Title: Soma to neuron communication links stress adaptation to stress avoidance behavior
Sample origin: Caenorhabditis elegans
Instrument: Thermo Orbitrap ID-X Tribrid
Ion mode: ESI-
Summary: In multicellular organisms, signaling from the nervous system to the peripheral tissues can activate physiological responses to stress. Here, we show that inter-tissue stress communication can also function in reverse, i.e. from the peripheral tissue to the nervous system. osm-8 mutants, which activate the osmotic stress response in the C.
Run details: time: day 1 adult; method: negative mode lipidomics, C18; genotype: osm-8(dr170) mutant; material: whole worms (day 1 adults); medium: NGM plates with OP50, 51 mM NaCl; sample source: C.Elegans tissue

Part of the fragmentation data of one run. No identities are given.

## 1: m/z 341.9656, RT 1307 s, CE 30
m_z = np.array([112.985, 68.996, 61.988, 302.277, 66.064, 120.044])
relInt = np.array([100, 22, 11, 10, 9, 8])

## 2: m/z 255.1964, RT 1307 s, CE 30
m_z = np.array([255.233, 255.204, 255.123])
relInt = np.array([100, 3, 1])

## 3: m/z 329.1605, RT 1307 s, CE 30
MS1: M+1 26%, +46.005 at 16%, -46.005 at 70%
m_z = np.array([197.112, 193.903, 116.994, 68.924, 58.986])
relInt = np.array([100, 100, 85, 80, 78])

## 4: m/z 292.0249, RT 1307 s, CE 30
m_z = np.array([61.988, 248.203, 193.160, 59.014, 195.813, 251.945])
relInt = np.array([100, 50, 22, 15, 10, 10])

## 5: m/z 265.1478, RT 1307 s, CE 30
m_z = np.array([121.029, 265.150, 142.573, 152.475, 98.369, 78.293, 214.042])
relInt = np.array([100, 23, 12, 12, 11, 10, 10])

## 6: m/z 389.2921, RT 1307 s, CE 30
m_z = np.array([59.014])
relInt = np.array([100])

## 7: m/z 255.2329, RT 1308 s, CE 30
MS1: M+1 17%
m_z = np.array([255.233, 255.204, 255.162, 255.304])
relInt = np.array([100, 3, 1, 1])

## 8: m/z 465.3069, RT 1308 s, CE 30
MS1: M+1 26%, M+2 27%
m_z = np.array([59.014, 405.286, 58.970, 174.114])
relInt = np.array([100, 30, 10, 10])

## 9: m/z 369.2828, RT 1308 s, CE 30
m_z = np.array([369.284, 99.009, 59.014, 296.770, 61.988, 132.159])
relInt = np.array([100, 38, 26, 23, 19, 17])

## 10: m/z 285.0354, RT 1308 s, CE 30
m_z = np.array([121.029, 59.014, 203.032, 141.016, 175.999, 255.105, 211.267])
relInt = np.array([100, 46, 33, 11, 10, 9, 9])

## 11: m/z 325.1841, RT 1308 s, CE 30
m_z = np.array([325.183, 59.014, 71.193, 118.688, 81.183, 60.080])
relInt = np.array([100, 33, 24, 24, 24, 23])

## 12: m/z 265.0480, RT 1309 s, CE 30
m_z = np.array([121.029, 89.637, 58.444])
relInt = np.array([100, 12, 11])

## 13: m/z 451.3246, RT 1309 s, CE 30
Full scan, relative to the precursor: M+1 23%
m_z = np.array([121.029, 59.014, 149.772, 89.852, 83.777])
relInt = np.array([100, 14, 10, 9, 9])

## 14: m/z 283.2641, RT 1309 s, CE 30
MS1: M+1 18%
m_z = np.array([283.264, 283.347])
relInt = np.array([100, 1])

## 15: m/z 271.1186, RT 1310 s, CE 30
m_z = np.array([271.119, 175.017])
relInt = np.array([100, 55])

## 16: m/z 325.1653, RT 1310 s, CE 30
m_z = np.array([97.859, 205.816])
relInt = np.array([100, 93])

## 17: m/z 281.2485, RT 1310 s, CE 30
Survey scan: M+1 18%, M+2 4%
m_z = np.array([281.249, 116.972, 121.029])
relInt = np.array([100, 1, 1])

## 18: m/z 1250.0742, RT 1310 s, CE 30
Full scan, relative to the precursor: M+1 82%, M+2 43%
m_z = np.array([283.264, 255.233, 668.525])
relInt = np.array([100, 92, 10])

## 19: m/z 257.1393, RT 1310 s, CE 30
m_z = np.array([143.952, 203.973, 99.044])
relInt = np.array([100, 88, 55])

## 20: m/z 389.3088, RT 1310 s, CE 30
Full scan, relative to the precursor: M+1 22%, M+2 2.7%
m_z = np.array([59.014])
relInt = np.array([100])

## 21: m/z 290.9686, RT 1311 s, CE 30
m_z = np.array([61.988, 59.014, 184.955, 244.976, 127.001])
relInt = np.array([100, 6, 4, 2, 2])

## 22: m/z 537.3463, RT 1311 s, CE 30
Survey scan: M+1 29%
m_z = np.array([59.014, 477.332, 116.479, 324.570, 231.414, 76.437])
relInt = np.array([100, 64, 46, 46, 42, 41])

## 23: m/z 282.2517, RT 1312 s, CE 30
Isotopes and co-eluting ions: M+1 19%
m_z = np.array([282.252, 118.970, 65.075, 135.148])
relInt = np.array([100, 9, 6, 6])

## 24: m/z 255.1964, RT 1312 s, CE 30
m_z = np.array([255.233, 255.205])
relInt = np.array([100, 2])

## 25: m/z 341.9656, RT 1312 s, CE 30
m_z = np.array([112.985, 68.996, 61.989, 63.971])
relInt = np.array([100, 17, 14, 6])

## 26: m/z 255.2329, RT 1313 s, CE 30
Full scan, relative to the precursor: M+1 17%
m_z = np.array([255.233, 255.205, 255.304, 255.162])
relInt = np.array([100, 3, 1, 1])

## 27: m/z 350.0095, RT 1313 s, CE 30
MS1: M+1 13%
m_z = np.array([121.030, 59.014, 61.988, 109.100, 268.758, 248.093])
relInt = np.array([100, 29, 17, 14, 14, 14])

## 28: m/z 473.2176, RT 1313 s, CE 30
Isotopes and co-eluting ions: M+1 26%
m_z = np.array([59.014, 228.896, 60.957])
relInt = np.array([100, 34, 31])

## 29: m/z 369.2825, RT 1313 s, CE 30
m_z = np.array([369.283, 99.009, 59.014, 141.017, 61.989, 269.968, 265.057])
relInt = np.array([100, 36, 33, 19, 16, 16, 15])

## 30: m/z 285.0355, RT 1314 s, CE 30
m_z = np.array([121.029, 59.014, 203.032])
relInt = np.array([100, 33, 23])

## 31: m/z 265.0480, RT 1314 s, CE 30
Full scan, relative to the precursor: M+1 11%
m_z = np.array([121.029, 79.694, 106.152, 87.782, 199.950])
relInt = np.array([100, 15, 13, 12, 11])

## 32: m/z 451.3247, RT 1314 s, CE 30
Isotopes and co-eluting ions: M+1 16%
m_z = np.array([121.029, 84.118, 267.016, 172.830])
relInt = np.array([100, 11, 9, 9])

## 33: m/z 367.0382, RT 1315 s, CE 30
m_z = np.array([121.030, 203.033, 141.017, 284.268, 113.094, 249.289, 178.190, 59.014, 192.807])
relInt = np.array([100, 43, 32, 31, 29, 25, 24, 24, 22])

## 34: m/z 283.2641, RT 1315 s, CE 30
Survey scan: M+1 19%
m_z = np.array([283.264, 283.347, 283.183, 283.199])
relInt = np.array([100, 1, 1, 1])

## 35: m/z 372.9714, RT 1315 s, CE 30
m_z = np.array([61.988, 143.992, 59.014, 97.050, 54.941, 295.844])
relInt = np.array([100, 15, 12, 11, 11, 10])

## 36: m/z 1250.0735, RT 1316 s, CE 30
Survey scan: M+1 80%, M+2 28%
m_z = np.array([283.264, 255.233, 618.127, 277.153, 271.815])
relInt = np.array([100, 99, 11, 10, 9])

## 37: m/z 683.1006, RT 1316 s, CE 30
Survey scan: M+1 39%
m_z = np.array([394.823, 311.551, 480.513])
relInt = np.array([100, 99, 91])

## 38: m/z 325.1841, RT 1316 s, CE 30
m_z = np.array([61.988, 93.107, 111.152])
relInt = np.array([100, 93, 80])

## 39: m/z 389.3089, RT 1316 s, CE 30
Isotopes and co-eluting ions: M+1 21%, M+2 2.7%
m_z = np.array([59.014])
relInt = np.array([100])

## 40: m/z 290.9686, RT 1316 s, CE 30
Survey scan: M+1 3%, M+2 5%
m_z = np.array([61.988, 59.014, 184.955, 107.143, 61.092, 118.902])
relInt = np.array([100, 7, 3, 2, 2, 2])

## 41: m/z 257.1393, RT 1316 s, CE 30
m_z = np.array([203.972, 143.953, 117.069, 196.245, 51.911])
relInt = np.array([100, 76, 66, 62, 55])

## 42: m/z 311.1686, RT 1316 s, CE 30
m_z = np.array([311.171, 223.207, 83.025, 267.197, 98.025])
relInt = np.array([100, 86, 26, 26, 22])

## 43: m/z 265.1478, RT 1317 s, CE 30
m_z = np.array([121.029, 265.148, 175.886, 137.018, 175.985])
relInt = np.array([100, 57, 13, 12, 11])

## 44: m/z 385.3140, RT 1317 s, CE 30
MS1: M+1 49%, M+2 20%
m_z = np.array([369.284, 385.312, 178.832, 73.050, 178.943])
relInt = np.array([100, 63, 56, 54, 44])

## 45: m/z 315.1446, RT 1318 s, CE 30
m_z = np.array([59.014, 61.988, 255.234, 282.918])
relInt = np.array([100, 75, 62, 58])

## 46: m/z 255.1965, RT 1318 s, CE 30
m_z = np.array([255.233, 255.205])
relInt = np.array([100, 2])

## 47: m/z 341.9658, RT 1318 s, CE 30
m_z = np.array([112.985, 61.988, 68.996, 120.142, 53.928, 91.008])
relInt = np.array([100, 25, 18, 14, 12, 10])

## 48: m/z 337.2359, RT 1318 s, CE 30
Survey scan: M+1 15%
m_z = np.array([255.232])
relInt = np.array([100])

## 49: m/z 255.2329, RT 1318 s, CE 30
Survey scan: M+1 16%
m_z = np.array([255.233, 255.204, 255.304, 255.162, 255.287])
relInt = np.array([100, 3, 1, 1, 1])

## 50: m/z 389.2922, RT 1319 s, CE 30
m_z = np.array([59.014])
relInt = np.array([100])

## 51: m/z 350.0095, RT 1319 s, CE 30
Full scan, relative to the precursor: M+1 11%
m_z = np.array([121.029, 59.014, 61.988, 59.035])
relInt = np.array([100, 41, 21, 14])

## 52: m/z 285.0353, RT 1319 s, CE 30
m_z = np.array([121.029, 59.014, 203.033])
relInt = np.array([100, 41, 25])

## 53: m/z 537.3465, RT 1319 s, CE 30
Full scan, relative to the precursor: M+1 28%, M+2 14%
m_z = np.array([59.014, 141.608, 85.585, 127.602])
relInt = np.array([100, 57, 48, 46])

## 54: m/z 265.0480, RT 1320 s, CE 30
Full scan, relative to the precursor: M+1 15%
m_z = np.array([121.030, 253.794, 158.048, 64.937])
relInt = np.array([100, 9, 8, 8])

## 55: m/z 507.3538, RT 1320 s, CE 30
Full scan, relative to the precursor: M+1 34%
m_z = np.array([59.014, 447.335, 130.983, 130.851])
relInt = np.array([100, 26, 22, 21])

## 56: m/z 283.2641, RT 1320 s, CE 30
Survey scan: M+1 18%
m_z = np.array([283.264, 283.347, 283.183])
relInt = np.array([100, 1, 1])

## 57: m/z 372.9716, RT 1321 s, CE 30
m_z = np.array([61.988, 143.991, 59.014, 127.001, 124.085])
relInt = np.array([100, 23, 15, 12, 11])

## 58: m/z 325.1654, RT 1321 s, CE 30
m_z = np.array([59.014, 55.413, 139.187, 178.630])
relInt = np.array([100, 81, 79, 72])

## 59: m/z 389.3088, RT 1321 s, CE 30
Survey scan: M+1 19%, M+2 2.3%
m_z = np.array([59.014])
relInt = np.array([100])

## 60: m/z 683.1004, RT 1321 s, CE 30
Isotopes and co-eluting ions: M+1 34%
m_z = np.array([114.084, 109.372])
relInt = np.array([100, 93])
